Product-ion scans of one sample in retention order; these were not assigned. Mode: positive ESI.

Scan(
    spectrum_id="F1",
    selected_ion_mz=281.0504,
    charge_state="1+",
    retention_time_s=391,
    msms=[
    (105.0194, 5),
    (123.1197, 14),
    (149.0084, 12),
    (151.0861, 10),
    (155.1004, 9),
    (165.2051, 6),
    (181.1104, 5),
    (184.0218, 3),
    (191.0555, 7),
    (193.0316, 4),
    (195.2366, 3),
    (205.0788, 10),
    (206.9141, 52),
    (209.0717, 8),
    (213.0869, 5),
    (221.1377, 8),
    (223.1423, 6),
    (225.2395, 4),
    (235.1840, 6),
    (239.2176, 4),
    (245.1834, 30),
    (246.2894, 4),
    (253.2068, 4),
    (263.1672, 100),
    (264.2814, 29),
    (266.9664, 5),
    (269.0738, 7),
    (281.0468, 65)
]
)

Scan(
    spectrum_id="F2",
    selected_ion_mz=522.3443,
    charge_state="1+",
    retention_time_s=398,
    msms=[
    (104.1069, 3),
    (184.0732, 100),
    (185.0768, 40),
    (186.0776, 28),
    (504.3350, 4),
    (522.3459, 3)
]
)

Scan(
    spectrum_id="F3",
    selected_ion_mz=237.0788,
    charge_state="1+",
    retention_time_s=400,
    msms=[
    (103.9840, 84),
    (105.0147, 14),
    (109.0143, 8),
    (123.0398, 5),
    (131.0793, 5),
    (134.8536, 2),
    (137.0498, 4),
    (146.0782, 2),
    (149.1666, 4),
    (153.0054, 3),
    (159.0907, 12),
    (161.1015, 10),
    (161.9215, 3),
    (164.0121, 2),
    (167.0990, 4),
    (171.1186, 3),
    (175.1239, 7),
    (177.1329, 6),
    (179.2061, 14),
    (191.1366, 5),
    (195.1448, 5),
    (201.1810, 5),
    (209.1346, 10),
    (218.0348, 11),
    (219.0645, 100)
]
)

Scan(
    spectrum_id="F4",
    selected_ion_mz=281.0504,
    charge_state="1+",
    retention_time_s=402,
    msms=[
    (109.0984, 5),
    (110.0897, 4),
    (111.0754, 8),
    (135.0523, 7),
    (142.0232, 2),
    (149.0287, 12),
    (149.9818, 5),
    (151.0435, 6),
    (164.1096, 4),
    (165.2153, 8),
    (172.8720, 2),
    (177.8833, 3),
    (183.9568, 3),
    (189.2453, 7),
    (190.9249, 2),
    (193.1257, 4),
    (197.1452, 5),
    (200.9353, 3),
    (204.8090, 15),
    (206.0538, 26),
    (207.1390, 36),
    (223.2234, 4),
    (225.1974, 5),
    (236.8519, 2),
    (245.2847, 24),
    (263.1495, 100),
    (264.1742, 8),
    (268.0107, 9)
]
)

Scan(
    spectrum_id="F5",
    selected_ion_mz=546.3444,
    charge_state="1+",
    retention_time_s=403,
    msms=[
    (104.1068, 40),
    (105.1101, 12),
    (124.9997, 2),
    (184.0732, 100),
    (185.0768, 33),
    (186.0775, 19),
    (527.3309, 3),
    (528.3348, 8),
    (546.3456, 16)
]
)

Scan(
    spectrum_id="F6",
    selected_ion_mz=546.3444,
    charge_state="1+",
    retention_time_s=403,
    msms=[
    (184.0189, 33),
    (185.0231, 12),
    (186.0201, 4),
    (485.2010, 2),
    (526.3632, 3),
    (527.3169, 100),
    (528.3034, 88),
    (529.3079, 30)
]
)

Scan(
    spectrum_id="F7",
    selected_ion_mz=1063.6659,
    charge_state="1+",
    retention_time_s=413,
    msms=[
    (104.1068, 84),
    (105.1102, 6),
    (124.9995, 3),
    (146.9816, 3),
    (184.0732, 100),
    (258.1091, 2),
    (337.2740, 2),
    (483.2478, 31),
    (484.2513, 35),
    (485.2538, 21),
    (502.3291, 9),
    (520.3397, 39),
    (526.3297, 8),
    (542.3218, 9),
    (543.3253, 12),
    (544.3386, 46)
]
)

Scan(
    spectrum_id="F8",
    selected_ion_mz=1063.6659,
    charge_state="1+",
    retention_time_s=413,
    msms=[
    (483.2989, 9),
    (484.3354, 12),
    (485.2551, 5),
    (502.4233, 11),
    (520.3229, 65),
    (526.3020, 9),
    (534.3375, 6),
    (542.3376, 35),
    (543.3195, 50),
    (544.3445, 100),
    (558.3483, 6),
    (623.3879, 16),
    (624.5074, 3),
    (625.4982, 3),
    (647.5052, 17),
    (1004.7348, 3)
]
)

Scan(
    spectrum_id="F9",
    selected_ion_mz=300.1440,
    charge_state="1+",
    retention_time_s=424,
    msms=[
    (72.0389, 4),
    (92.9690, 6),
    (114.0796, 6),
    (137.0425, 4),
    (141.9998, 6),
    (154.9972, 7),
    (159.1078, 9),
    (166.1814, 9),
    (168.2018, 12),
    (180.0950, 16),
    (200.1514, 4),
    (205.2491, 6),
    (209.1280, 13),
    (224.0944, 10),
    (226.2462, 27),
    (240.2063, 19),
    (242.0792, 6),
    (245.0934, 15),
    (255.2519, 14),
    (259.0195, 5),
    (265.2324, 9),
    (266.2588, 5),
    (267.3128, 13),
    (272.2697, 10),
    (277.0450, 15),
    (281.7831, 12),
    (283.2251, 100),
    (297.3035, 6)
]
)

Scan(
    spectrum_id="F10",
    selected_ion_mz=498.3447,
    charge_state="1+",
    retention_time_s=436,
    msms=[
    (183.9968, 82),
    (184.9948, 38),
    (185.9799, 26),
    (478.2468, 5),
    (479.2992, 27),
    (480.2683, 100)
]
)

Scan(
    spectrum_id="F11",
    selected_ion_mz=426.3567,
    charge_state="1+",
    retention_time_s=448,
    msms=[
    (135.1245, 2),
    (144.0462, 3),
    (149.1828, 3),
    (157.0066, 5),
    (167.0944, 3),
    (177.1472, 3),
    (191.0802, 2),
    (195.1738, 4),
    (209.2306, 2),
    (227.2146, 6),
    (241.1471, 10),
    (255.1686, 15),
    (265.2608, 32),
    (269.2491, 20),
    (283.2096, 23),
    (297.2227, 21),
    (311.2253, 19),
    (325.3279, 7),
    (367.3038, 100),
    (426.3532, 84)
]
)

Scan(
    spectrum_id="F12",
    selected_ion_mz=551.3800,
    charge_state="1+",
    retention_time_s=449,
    msms=[
    (146.9817, 94),
    (346.3328, 53),
    (368.3155, 5),
    (492.3075, 100),
    (551.3816, 22)
]
)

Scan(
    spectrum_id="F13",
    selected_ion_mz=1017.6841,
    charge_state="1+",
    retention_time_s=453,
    msms=[
    (104.1068, 15),
    (124.9997, 3),
    (184.0731, 100),
    (478.3292, 5),
    (496.3397, 26),
    (522.3555, 7)
]
)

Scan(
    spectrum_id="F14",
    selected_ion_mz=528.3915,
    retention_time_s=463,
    msms=[
    (104.1067, 43),
    (184.0731, 100),
    (304.6776, 2),
    (345.3249, 3),
    (469.2955, 2),
    (510.3842, 6)
]
)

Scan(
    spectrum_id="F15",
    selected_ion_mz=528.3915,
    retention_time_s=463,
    msms=[
    (184.0181, 26),
    (510.3785, 23),
    (511.3091, 100)
]
)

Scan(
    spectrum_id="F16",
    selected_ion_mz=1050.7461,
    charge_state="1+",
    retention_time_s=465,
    msms=[
    (104.1068, 54),
    (124.9998, 4),
    (184.0733, 100),
    (185.0769, 2),
    (258.1101, 3),
    (504.3454, 8),
    (511.3888, 9),
    (522.3560, 47),
    (523.3586, 6),
    (529.3994, 49),
    (530.4019, 5)
]
)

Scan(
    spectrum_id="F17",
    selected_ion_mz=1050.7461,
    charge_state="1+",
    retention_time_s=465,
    msms=[
    (504.2970, 16),
    (511.3260, 16),
    (522.2943, 100),
    (523.2383, 2),
    (528.5916, 5),
    (529.3480, 93),
    (536.3206, 6),
    (543.3447, 6),
    (625.3940, 27),
    (632.4526, 26),
    (991.5897, 2)
]
)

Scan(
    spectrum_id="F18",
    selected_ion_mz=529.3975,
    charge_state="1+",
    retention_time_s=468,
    msms=[
    (104.1067, 40),
    (105.1100, 9),
    (184.0731, 100),
    (185.0767, 24),
    (258.1097, 2),
    (347.3369, 3),
    (512.3916, 11)
]
)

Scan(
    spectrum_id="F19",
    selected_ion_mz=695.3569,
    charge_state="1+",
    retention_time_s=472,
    msms=[
    (181.1063, 8),
    (184.0466, 100),
    (282.9400, 16),
    (359.3390, 16),
    (393.3481, 20),
    (401.1830, 25),
    (454.2700, 12),
    (466.4814, 12),
    (506.3089, 16),
    (545.2789, 23),
    (563.4260, 17),
    (565.3094, 11),
    (567.3787, 15),
    (591.1512, 9),
    (608.5366, 38),
    (619.4258, 26),
    (621.3796, 14),
    (633.3690, 18),
    (634.2756, 41),
    (637.3867, 12),
    (645.1934, 18),
    (663.5599, 9),
    (667.3854, 24),
    (676.4474, 9),
    (677.6454, 36),
    (678.6974, 52),
    (686.7700, 28),
    (687.4351, 16)
]
)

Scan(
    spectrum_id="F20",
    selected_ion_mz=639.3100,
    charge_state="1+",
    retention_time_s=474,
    msms=[
    (337.0238, 3),
    (338.0263, 3),
    (393.0860, 4),
    (394.0897, 7),
    (395.0912, 6),
    (471.1233, 2),
    (526.1833, 12),
    (527.1859, 29),
    (582.2457, 22),
    (583.2480, 100),
    (639.3118, 18)
]
)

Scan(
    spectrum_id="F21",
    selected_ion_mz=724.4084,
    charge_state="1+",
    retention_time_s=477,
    msms=[
    (164.9465, 15),
    (183.9769, 33),
    (295.0804, 13),
    (349.1758, 18),
    (394.1404, 22),
    (454.2149, 25),
    (482.2003, 12),
    (509.1090, 13),
    (544.2446, 17),
    (545.4927, 17),
    (552.2382, 28),
    (577.8271, 15),
    (603.1934, 14),
    (621.1900, 25),
    (637.4561, 100),
    (638.3159, 86),
    (647.5620, 21),
    (656.3976, 20),
    (659.2454, 29),
    (663.7565, 23),
    (665.8047, 29),
    (674.4248, 27),
    (689.3943, 19),
    (692.3205, 12),
    (694.5250, 21),
    (706.6655, 46),
    (707.4406, 89),
    (715.1522, 13)
]
)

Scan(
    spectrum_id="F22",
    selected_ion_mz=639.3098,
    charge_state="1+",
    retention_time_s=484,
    msms=[
    (337.0235, 2),
    (338.0272, 3),
    (339.0285, 2),
    (359.2162, 2),
    (393.0863, 3),
    (394.0898, 7),
    (395.0917, 7),
    (471.1241, 3),
    (526.1839, 13),
    (527.1860, 27),
    (582.2457, 22),
    (583.2484, 100),
    (639.3116, 17)
]
)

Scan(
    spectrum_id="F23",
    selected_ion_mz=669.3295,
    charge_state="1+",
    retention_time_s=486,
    msms=[
    (181.0266, 28),
    (189.0317, 5),
    (227.0476, 4),
    (241.0633, 2),
    (245.0945, 10),
    (257.0580, 2),
    (283.1100, 15),
    (297.1260, 2),
    (313.1207, 35),
    (314.1244, 5),
    (339.1729, 4),
    (353.1888, 3),
    (369.1833, 100),
    (370.1864, 18),
    (383.1989, 4),
    (501.1454, 4),
    (557.2081, 47),
    (558.2110, 12),
    (613.2703, 70),
    (614.2743, 21),
    (615.2791, 2),
    (669.3333, 28)
]
)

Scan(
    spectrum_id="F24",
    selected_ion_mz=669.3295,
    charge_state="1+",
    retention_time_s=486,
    msms=[
    (369.3860, 31),
    (370.4236, 4),
    (556.7634, 2),
    (557.3638, 34),
    (558.2951, 6),
    (613.0992, 70),
    (613.7595, 100)
]
)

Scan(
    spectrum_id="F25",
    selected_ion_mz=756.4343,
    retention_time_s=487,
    msms=[
    (184.0730, 6),
    (369.1825, 14),
    (370.1862, 3),
    (557.2065, 6),
    (558.2086, 2),
    (613.2680, 43),
    (614.2726, 18),
    (669.3309, 100),
    (670.3346, 49),
    (671.3386, 5),
    (756.4351, 18)
]
)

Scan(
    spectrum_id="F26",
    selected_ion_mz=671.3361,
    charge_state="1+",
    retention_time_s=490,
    msms=[
    (181.0261, 19),
    (182.0294, 5),
    (189.0313, 3),
    (227.0470, 2),
    (245.0937, 6),
    (246.0968, 4),
    (283.1093, 9),
    (284.1125, 8),
    (285.1148, 3),
    (313.1199, 19),
    (314.1234, 19),
    (315.1255, 8),
    (369.1825, 48),
    (370.1857, 73),
    (371.1882, 42),
    (384.2021, 2),
    (502.1470, 2),
    (503.1510, 2),
    (557.2079, 7),
    (558.2099, 38),
    (559.2120, 42),
    (613.2664, 6),
    (614.2723, 60),
    (615.2749, 100),
    (671.3382, 59)
]
)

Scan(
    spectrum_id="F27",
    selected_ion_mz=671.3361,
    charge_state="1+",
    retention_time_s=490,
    msms=[
    (369.1559, 5),
    (370.1609, 7),
    (558.1665, 7),
    (559.1726, 4),
    (613.5583, 21),
    (614.3186, 100),
    (615.1629, 56)
]
)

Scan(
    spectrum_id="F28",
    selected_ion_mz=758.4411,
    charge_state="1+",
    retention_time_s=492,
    msms=[
    (669.2371, 27),
    (670.2259, 57),
    (671.2141, 100),
    (671.9056, 2),
    (673.2904, 3)
]
)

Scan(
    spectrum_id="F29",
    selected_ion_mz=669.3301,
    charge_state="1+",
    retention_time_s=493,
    msms=[
    (181.0261, 15),
    (189.0311, 2),
    (227.0469, 3),
    (245.0938, 7),
    (283.1093, 11),
    (313.1200, 27),
    (339.1721, 3),
    (353.1875, 2),
    (369.1826, 97),
    (383.1985, 3),
    (501.1440, 3),
    (557.2065, 51),
    (613.2686, 100),
    (669.3316, 52)
]
)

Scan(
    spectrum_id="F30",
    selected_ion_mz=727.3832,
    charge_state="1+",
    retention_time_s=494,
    msms=[
    (154.1469, 8),
    (207.2240, 6),
    (234.2399, 5),
    (318.1086, 5),
    (369.1823, 28),
    (410.2513, 6),
    (467.7792, 6),
    (479.0132, 6),
    (513.9422, 6),
    (557.2077, 12),
    (613.2685, 68),
    (643.5376, 5),
    (658.0011, 7),
    (669.3308, 100),
    (673.9680, 7)
]
)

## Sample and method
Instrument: LTQ Velos ETD
This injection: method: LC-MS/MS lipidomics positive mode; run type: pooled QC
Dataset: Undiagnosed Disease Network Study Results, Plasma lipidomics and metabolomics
